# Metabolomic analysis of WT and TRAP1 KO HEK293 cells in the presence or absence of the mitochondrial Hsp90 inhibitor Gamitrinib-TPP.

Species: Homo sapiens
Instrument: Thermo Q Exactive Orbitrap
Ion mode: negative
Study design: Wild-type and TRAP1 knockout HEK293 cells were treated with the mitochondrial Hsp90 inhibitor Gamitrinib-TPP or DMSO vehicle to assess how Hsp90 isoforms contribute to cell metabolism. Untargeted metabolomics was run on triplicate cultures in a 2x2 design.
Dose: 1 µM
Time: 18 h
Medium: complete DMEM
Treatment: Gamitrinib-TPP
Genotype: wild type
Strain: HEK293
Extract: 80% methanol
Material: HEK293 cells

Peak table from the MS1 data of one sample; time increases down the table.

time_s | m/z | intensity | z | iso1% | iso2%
207 | 151.040 | 5.6e4 | - | - | -
207 | 122.036 | 3.6e4 | - | - | -
207 | 146.036 | 3.1e4 | - | - | -
207 | 160.027 | 2.4e4 | - | - | -
207 | 214.034 | 2.3e4 | - | - | -
209 | 129.052 | 3.6e4 | - | - | -
209 | 293.062 | 2.6e4 | - | - | -
210 | 141.023 | 4.6e4 | - | - | -
211 | 149.061 | 4.3e4 | - | - | -
211 | 187.015 | 4.1e4 | - | - | -
213 | 141.013 | 4.8e4 | - | - | -
213 | 155.010 | 3.0e4 | - | - | -
215 | 141.011 | 4.8e4 | - | - | -
215 | 332.059 | 3.0e4 | - | - | -
217 | 153.020 | 2.3e4 | - | - | -
222 | 317.099 | 4.1e4 | - | - | -
222 | 130.041 | 2.5e4 | - | - | -
229 | 141.023 | 4.8e4 | - | - | -
229 | 121.944 | 2.6e4 | - | - | -
231 | 174.965 | 3.7e4 | - | - | -
234 | 125.036 | 2.3e5 | - | - | -
234 | 119.947 | 1.2e5 | - | - | -
236 | 109.004 | 2.7e4 | - | - | -
236 | 133.041 | 2.3e4 | - | - | -
236 | 145.015 | 2.3e4 | - | - | -
237 | 89.027 | 2.8e4 | - | - | -
237 | 130.041 | 2.8e4 | - | - | -
237 | 132.020 | 2.6e4 | - | - | -
238 | 165.078 | 1.5e5 | - | - | -
241 | 236.093 | 3.2e4 | - | - | -
244 | 150.055 | 2.7e4 | - | - | -
245 | 248.974 | 5.3e4 | - | - | -
245 | 142.975 | 4.4e4 | - | - | -
249 | 128.026 | 2.6e4 | - | - | -
249 | 175.026 | 2.3e4 | - | - | -
250 | 149.047 | 4.0e4 | - | - | -
250 | 93.021 | 3.0e4 | - | - | -
250 | 166.026 | 2.9e4 | - | - | -
250 | 130.041 | 2.7e4 | - | - | -
252 | 202.109 | 6.9e4 | - | - | -
253 | 155.010 | 3.0e4 | - | - | -
253 | 164.984 | 2.7e4 | - | - | -
254 | 135.045 | 1.5e5 | - | - | -
254 | 144.042 | 7.4e4 | - | - | -
254 | 130.041 | 2.4e4 | - | - | -
256 | 165.041 | 2.5e4 | - | - | -
257 | 149.061 | 2.7e4 | - | - | -
259 | 411.008 | 3.8e4 | - | - | -
259 | 281.108 | 3.4e4 | - | - | -
261 | 204.043 | 1.1e5 | - | - | -
261 | 375.031 | 9.4e4 | 1 | 25 | -
261 | 435.052 | 7.1e4 | 1 | 34 | -
261 | 250.070 | 3.6e4 | - | - | -
261 | 155.010 | 3.0e4 | - | - | -
261 | 137.011 | 2.6e4 | - | - | -
261 | 473.008 | 2.3e4 | - | - | -
262 | 391.006 | 3.0e4 | - | - | -
262 | 127.999 | 2.8e4 | - | - | -
263 | 150.056 | 1.3e5 | - | - | -
263 | 138.056 | 3.7e4 | - | - | -
263 | 206.041 | 3.7e4 | - | - | -
263 | 169.051 | 2.7e4 | - | - | -
266 | 457.035 | 5.8e4 | - | - | -
266 | 165.056 | 2.8e4 | - | - | -
266 | 155.010 | 2.7e4 | - | - | -
266 | 206.049 | 2.4e4 | - | - | -
267 | 149.061 | 2.6e4 | - | - | -
267 | 115.007 | 2.5e4 | - | - | -
267 | 152.072 | 2.4e4 | - | - | -
269 | 371.060 | 1.1e5 | - | - | -
273 | 138.031 | 7.6e4 | - | - | -
273 | 111.031 | 7.2e4 | - | - | -
273 | 197.043 | 6.4e4 | - | - | -
273 | 147.031 | 4.5e4 | - | - | -
273 | 152.010 | 3.7e4 | - | - | -
273 | 159.031 | 3.2e4 | - | - | -
273 | 144.020 | 3.1e4 | - | - | -
273 | 160.027 | 2.5e4 | - | - | -
273 | 133.015 | 2.3e4 | - | - | -
274 | 166.051 | 1.1e5 | - | - | -
274 | 91.030 | 7.6e4 | - | - | -
274 | 130.041 | 3.0e4 | - | - | -
274 | 159.042 | 2.8e4 | - | - | -
274 | 146.000 | 2.3e4 | - | - | -
274 | 139.026 | 2.3e4 | - | - | -
281 | 141.012 | 4.8e4 | - | - | -
281 | 234.976 | 2.5e4 | - | - | -
282 | 172.098 | 4.3e4 | - | - | -
282 | 155.010 | 3.1e4 | - | - | -
283 | 141.012 | 4.8e4 | - | - | -
286 | 130.041 | 2.3e4 | - | - | -
294 | 141.012 | 5.0e4 | - | - | -
294 | 112.023 | 3.9e4 | - | - | -
295 | 155.010 | 3.1e4 | - | - | -
297 | 192.067 | 1.1e5 | - | - | -
297 | 135.045 | 9.6e4 | - | - | -
298 | 158.082 | 8.5e4 | - | - | -
298 | 168.836 | 2.3e4 | - | - | -
301 | 220.065 | 2.8e4 | - | - | -
303 | 141.013 | 4.8e4 | - | - | -
303 | 149.061 | 2.8e4 | - | - | -
303 | 145.015 | 2.4e4 | - | - | -
305 | 128.018 | 7.5e4 | - | - | -
305 | 91.030 | 6.4e4 | - | - | -
305 | 159.031 | 3.1e4 | - | - | -
305 | 130.041 | 2.5e4 | - | - | -
306 | 155.010 | 2.5e4 | - | - | -
310 | 169.992 | 1.9e5 | - | - | -
310 | 170.833 | 4.2e4 | - | - | -
310 | 125.061 | 2.3e4 | - | - | -
310 | 115.007 | 2.3e4 | - | - | -
312 | 126.002 | 1.1e5 | - | - | -
312 | 135.045 | 1.0e5 | - | - | -
312 | 141.012 | 5.6e4 | - | - | -
312 | 241.120 | 4.4e4 | - | - | -
312 | 155.035 | 2.6e4 | - | - | -
312 | 251.995 | 2.3e4 | - | - | -
314 | 149.061 | 2.4e4 | - | - | -
316 | 188.093 | 5.0e4 | - | - | -
318 | 155.010 | 2.8e4 | - | - | -
318 | 119.039 | 2.3e4 | - | - | -
320 | 248.013 | 2.8e4 | - | - | -
322 | 272.058 | 7.0e4 | - | - | -
322 | 275.032 | 4.5e4 | - | - | -
322 | 130.041 | 2.4e4 | - | - | -
324 | 91.030 | 7.2e4 | - | - | -
326 | 178.051 | 2.9e5 | 1 | 8 | -
328 | 147.947 | 2.4e4 | - | - | -
330 | 141.012 | 5.8e4 | - | - | -
332 | 158.119 | 2.4e4 | - | - | -
334 | 130.041 | 2.4e4 | - | - | -
337 | 91.030 | 7.3e4 | - | - | -
337 | 153.982 | 2.8e4 | - | - | -
337 | 159.042 | 2.4e4 | - | - | -
340 | 232.925 | 1.0e5 | - | - | -
341 | 141.012 | 5.6e4 | - | - | -
342 | 141.012 | 6.5e4 | - | - | -
342 | 141.023 | 5.6e4 | - | - | -
349 | 257.078 | 3.2e4 | - | - | -
350 | 146.028 | 5.2e4 | - | - | -
352 | 203.002 | 4.2e4 | - | - | -
352 | 286.917 | 3.0e4 | - | - | -
353 | 176.039 | 4.9e4 | - | - | -
355 | 115.007 | 2.3e4 | - | - | -
356 | 130.041 | 2.7e4 | - | - | -
360 | 141.012 | 5.9e4 | - | - | -
360 | 119.032 | 2.5e4 | - | - | -
363 | 133.992 | 1.3e5 | - | - | -
363 | 147.066 | 5.1e4 | - | - | -
363 | 256.996 | 2.7e4 | - | - | -
364 | 265.094 | 3.1e4 | - | - | -
368 | 209.005 | 4.7e4 | - | - | -
368 | 340.924 | 2.9e4 | - | - | -
368 | 352.947 | 2.5e4 | - | - | -
368 | 318.996 | 2.3e4 | - | - | -
369 | 286.974 | 6.8e4 | - | - | -
369 | 344.959 | 4.2e4 | - | - | -
369 | 141.025 | 2.5e4 | - | - | -
369 | 119.039 | 2.5e4 | - | - | -
373 | 243.062 | 6.2e4 | - | - | -
373 | 155.009 | 2.6e4 | - | - | -
373 | 109.004 | 2.4e4 | - | - | -
375 | 86.033 | 2.8e4 | - | - | -
377 | 151.061 | 5.5e4 | - | - | -
377 | 195.088 | 5.5e4 | - | - | -
379 | 231.099 | 3.3e4 | - | - | -
380 | 245.078 | 1.7e5 | 1 | 11 | -
380 | 158.119 | 2.3e4 | - | - | -
382 | 305.099 | 6.4e4 | - | - | -
382 | 281.055 | 4.4e4 | - | - | -
385 | 127.998 | 2.4e4 | - | - | -
386 | 144.103 | 3.3e4 | - | - | -
388 | 141.023 | 6.9e4 | - | - | -
389 | 246.981 | 1.9e5 | - | - | -
390 | 302.948 | 3.6e4 | - | - | -
390 | 360.990 | 2.8e4 | - | - | -
392 | 141.012 | 6.7e4 | - | - | -
393 | 410.988 | 4.1e4 | - | - | -
393 | 400.999 | 3.8e4 | - | - | -
393 | 269.013 | 2.8e4 | - | - | -
394 | 204.067 | 3.5e4 | - | - | -
396 | 141.012 | 7.4e4 | - | - | -
396 | 254.949 | 3.2e4 | - | - | -
396 | 130.041 | 2.7e4 | - | - | -
397 | 91.030 | 6.6e4 | - | - | -
397 | 469.030 | 2.6e4 | - | - | -
398 | 314.928 | 2.8e4 | - | - | -
398 | 192.959 | 2.7e4 | - | - | -
400 | 244.026 | 2.4e4 | - | - | -
401 | 427.019 | 2.5e4 | - | - | -
402 | 162.023 | 2.9e5 | - | - | -
402 | 328.985 | 7.7e4 | - | - | -
402 | 368.977 | 3.7e4 | - | - | -
402 | 224.024 | 2.7e4 | - | - | -
402 | 291.008 | 2.4e4 | - | - | -
404 | 352.105 | 2.8e4 | - | - | -
405 | 447.035 | 5.6e4 | - | - | -
405 | 274.037 | 5.2e4 | - | - | -
405 | 322.115 | 4.4e4 | - | - | -
405 | 336.964 | 3.6e4 | - | - | -
405 | 277.011 | 2.5e4 | - | - | -
406 | 143.992 | 2.0e5 | - | - | -
406 | 365.032 | 9.2e4 | - | - | -
408 | 179.035 | 7.8e4 | - | - | -
409 | 338.999 | 2.4e4 | - | - | -
410 | 381.010 | 6.7e4 | - | - | -
410 | 276.932 | 2.4e4 | - | - | -
410 | 119.040 | 2.3e4 | - | - | -
412 | 110.976 | 7.9e4 | - | - | -
413 | 285.026 | 3.1e4 | - | - | -
416 | 470.090 | 4.4e4 | - | - | -
417 | 249.049 | 2.0e5 | - | - | -
417 | 187.109 | 3.4e4 | - | - | -
417 | 307.086 | 2.3e4 | - | - | -
418 | 410.081 | 9.8e4 | 1 | 21 | -
418 | 492.084 | 4.2e4 | - | - | -
418 | 450.074 | 3.1e4 | - | - | -
418 | 552.093 | 2.6e4 | - | - | -
420 | 338.037 | 3.6e4 | - | - | -
420 | 202.029 | 3.4e4 | - | - | -
420 | 434.042 | 3.0e4 | - | - | -
420 | 493.144 | 2.6e4 | - | - | -
420 | 568.072 | 2.4e4 | - | - | -
420 | 159.031 | 2.4e4 | - | - | -
420 | 384.045 | 2.3e4 | - | - | -
420 | 314.062 | 2.3e4 | - | - | -
421 | 328.078 | 2.9e5 | - | - | -
421 | 222.030 | 2.0e5 | 1 | 11 | 30
421 | 204.064 | 1.8e5 | - | - | -
421 | 165.069 | 1.1e5 | - | - | -
421 | 232.059 | 9.3e4 | - | - | -
421 | 322.061 | 6.3e4 | - | - | -
421 | 368.070 | 6.3e4 | - | - | -
421 | 192.067 | 3.1e4 | - | - | -
421 | 187.061 | 2.9e4 | - | - | -
422 | 260.060 | 1.7e5 | - | - | -
422 | 306.084 | 1.1e5 | - | - | -
422 | 262.049 | 9.7e4 | - | - | -
422 | 286.068 | 9.4e4 | - | - | -
422 | 388.087 | 9.1e4 | 1 | 26 | -
422 | 248.054 | 7.2e4 | - | - | -
422 | 433.136 | 6.4e4 | - | - | -
422 | 404.064 | 5.5e4 | - | - | -
422 | 344.052 | 5.2e4 | - | - | -
422 | 486.067 | 3.3e4 | - | - | -
422 | 515.139 | 3.0e4 | - | - | -
422 | 575.150 | 3.0e4 | - | - | -
422 | 368.013 | 2.7e4 | - | - | -
422 | 176.039 | 2.7e4 | - | - | -
422 | 310.029 | 2.3e4 | - | - | -
423 | 352.039 | 6.1e4 | - | - | -
423 | 164.129 | 5.4e4 | - | - | -
425 | 319.074 | 1.1e5 | - | - | -
425 | 329.082 | 3.7e4 | - | - | -
426 | 164.062 | 6.6e4 | - | - | -
426 | 189.971 | 4.6e4 | - | - | -
426 | 146.028 | 3.6e4 | - | - | -
426 | 296.019 | 3.2e4 | - | - | -
427 | 216.990 | 6.2e4 | - | - | -
427 | 153.994 | 3.3e4 | - | - | -
427 | 235.073 | 3.2e4 | - | - | -
428 | 214.016 | 2.5e5 | - | - | -
428 | 130.051 | 1.5e5 | - | - | -
428 | 130.082 | 1.2e5 | - | - | -
428 | 189.034 | 6.5e4 | - | - | -
428 | 155.009 | 3.1e4 | - | - | -
430 | 317.148 | 1.3e5 | 1 | 20 | -
430 | 235.998 | 2.8e4 | - | - | -
430 | 318.001 | 2.5e4 | - | - | -
431 | 285.089 | 8.0e4 | - | - | -
431 | 180.067 | 2.3e4 | - | - | -
432 | 130.082 | 2.3e5 | - | - | -
432 | 129.019 | 1.2e5 | - | - | -
432 | 288.077 | 7.1e4 | - | - | -
432 | 133.051 | 6.6e4 | - | - | -
432 | 130.079 | 5.3e4 | - | - | -
432 | 118.030 | 3.3e4 | - | - | -
433 | 141.022 | 6.3e4 | - | - | -
433 | 318.055 | 4.2e4 | - | - | -
433 | 219.088 | 3.7e4 | - | - | -
434 | 170.080 | 1.7e5 | - | - | -
434 | 198.075 | 1.1e5 | - | - | -
434 | 252.083 | 9.0e4 | - | - | -
434 | 295.097 | 3.4e4 | - | - | -
434 | 98.967 | 3.2e4 | - | - | -
434 | 274.097 | 3.2e4 | - | - | -
434 | 185.057 | 2.8e4 | - | - | -
434 | 169.051 | 2.6e4 | - | - | -
434 | 115.007 | 2.5e4 | - | - | -
436 | 283.164 | 3.1e5 | - | - | -
436 | 226.075 | 2.5e5 | - | - | -
436 | 131.085 | 1.5e5 | - | - | -
436 | 214.070 | 5.1e4 | - | - | -
436 | 102.031 | 2.9e4 | - | - | -
436 | 400.058 | 2.9e4 | - | - | -
436 | 119.039 | 2.8e4 | - | - | -
436 | 425.176 | 2.3e4 | - | - | -
437 | 213.094 | 1.5e5 | - | - | -
437 | 130.126 | 1.2e5 | - | - | -
437 | 228.065 | 9.1e4 | - | - | -
437 | 130.095 | 7.1e4 | - | - | -
437 | 334.086 | 5.5e4 | - | - | -
437 | 158.119 | 5.1e4 | - | - | -
437 | 371.180 | 4.3e4 | - | - | -
437 | 365.167 | 3.5e4 | - | - | -
437 | 249.055 | 2.5e4 | - | - | -
437 | 280.078 | 2.4e4 | - | - | -
437 | 343.173 | 2.3e4 | - | - | -
437 | 344.133 | 2.3e4 | - | - | -
438 | 130.091 | 2.1e5 | - | - | -
438 | 256.077 | 6.4e4 | - | - | -
438 | 202.109 | 3.6e4 | - | - | -
438 | 155.035 | 2.8e4 | - | - | -
438 | 104.035 | 2.4e4 | - | - | -
439 | 254.080 | 2.2e5 | - | - | -
439 | 267.074 | 2.2e5 | 1 | 11 | -
439 | 437.214 | 1.2e5 | - | - | -
439 | 146.082 | 6.5e4 | - | - | -
439 | 219.101 | 3.9e4 | - | - | -
439 | 276.062 | 3.7e4 | - | - | -
439 | 130.097 | 3.5e4 | - | - | -
439 | 146.036 | 2.9e4 | - | - | -
439 | 244.100 | 2.8e4 | - | - | -
439 | 161.046 | 2.7e4 | - | - | -
439 | 459.197 | 2.5e4 | - | - | -
439 | 321.081 | 2.5e4 | - | - | -
441 | 322.077 | 8.2e4 | - | - | -
441 | 130.127 | 7.4e4 | - | - | -
441 | 141.012 | 6.7e4 | - | - | -
441 | 464.113 | 4.5e4 | - | - | -
441 | 316.080 | 3.7e4 | - | - | -
441 | 184.098 | 3.6e4 | - | - | -
441 | 303.081 | 3.3e4 | - | - | -
441 | 404.092 | 3.2e4 | - | - | -
442 | 382.110 | 1.3e5 | 1 | 14 | -
442 | 207.078 | 3.4e4 | - | - | -
442 | 322.088 | 2.8e4 | - | - | -
442 | 286.091 | 2.4e4 | - | - | -
443 | 398.084 | 3.6e4 | - | - | -
443 | 349.077 | 2.4e4 | - | - | -
444 | 176.093 | 7.6e4 | - | - | -
446 | 202.030 | 4.3e4 | - | - | -
447 | 141.023 | 7.3e4 | - | - | -
448 | 276.932 | 2.3e4 | - | - | -
449 | 262.955 | 7.2e4 | - | - | -
449 | 212.054 | 5.9e4 | - | - | -
449 | 147.066 | 5.8e4 | - | - | -
449 | 96.988 | 2.4e4 | - | - | -
451 | 148.008 | 8.7e4 | - | - | -
451 | 196.073 | 6.9e4 | - | - | -
451 | 534.084 | 3.4e4 | - | - | -
451 | 117.031 | 2.6e4 | - | - | -
452 | 283.128 | 2.6e4 | - | - | -
452 | 139.023 | 2.3e4 | - | - | -
453 | 518.108 | 5.1e4 | - | - | -
453 | 162.042 | 3.0e4 | - | - | -
453 | 149.036 | 2.6e4 | - | - | -
455 | 188.046 | 1.9e5 | - | - | -
455 | 130.094 | 1.2e5 | - | - | -
455 | 169.062 | 5.6e4 | - | - | -
455 | 392.071 | 2.5e4 | - | - | -
455 | 425.176 | 2.5e4 | - | - | -
455 | 180.067 | 2.3e4 | - | - | -
456 | 294.094 | 2.6e5 | - | - | -
456 | 130.082 | 2.3e5 | - | - | -
456 | 272.099 | 1.6e5 | 1 | 17 | 14
456 | 354.102 | 1.4e5 | 1 | 23 | 14
456 | 130.127 | 8.1e4 | - | - | -
456 | 436.105 | 7.5e4 | - | - | -
456 | 334.086 | 6.0e4 | - | - | -
456 | 416.089 | 3.3e4 | - | - | -
456 | 507.178 | 3.0e4 | - | - | -
457 | 215.065 | 1.7e5 | - | - | -
457 | 130.048 | 9.5e4 | - | - | -
457 | 376.097 | 9.3e4 | - | - | -
457 | 121.051 | 6.7e4 | - | - | -
457 | 190.018 | 5.6e4 | - | - | -
457 | 452.083 | 5.4e4 | - | - | -
457 | 365.167 | 4.7e4 | - | - | -
457 | 310.068 | 3.3e4 | - | - | -
458 | 181.072 | 2.2e5 | - | - | -
458 | 370.080 | 7.4e4 | - | - | -
458 | 458.100 | 4.8e4 | - | - | -
458 | 238.995 | 3.5e4 | - | - | -
458 | 130.067 | 3.3e4 | - | - | -
458 | 400.058 | 3.2e4 | - | - | -
458 | 343.173 | 3.1e4 | - | - | -
458 | 150.056 | 2.5e4 | - | - | -
458 | 115.007 | 2.4e4 | - | - | -
458 | 189.008 | 2.3e4 | - | - | -
460 | 135.045 | 1.2e5 | - | - | -
460 | 190.043 | 7.0e4 | - | - | -
460 | 304.053 | 4.6e4 | - | - | -
460 | 130.097 | 3.1e4 | - | - | -
461 | 190.072 | 2.2e5 | - | - | -
461 | 144.067 | 1.8e5 | - | - | -
461 | 105.019 | 1.2e5 | - | - | -
461 | 216.088 | 5.5e4 | - | - | -
461 | 202.029 | 4.7e4 | - | - | -
461 | 133.992 | 2.5e4 | - | - | -
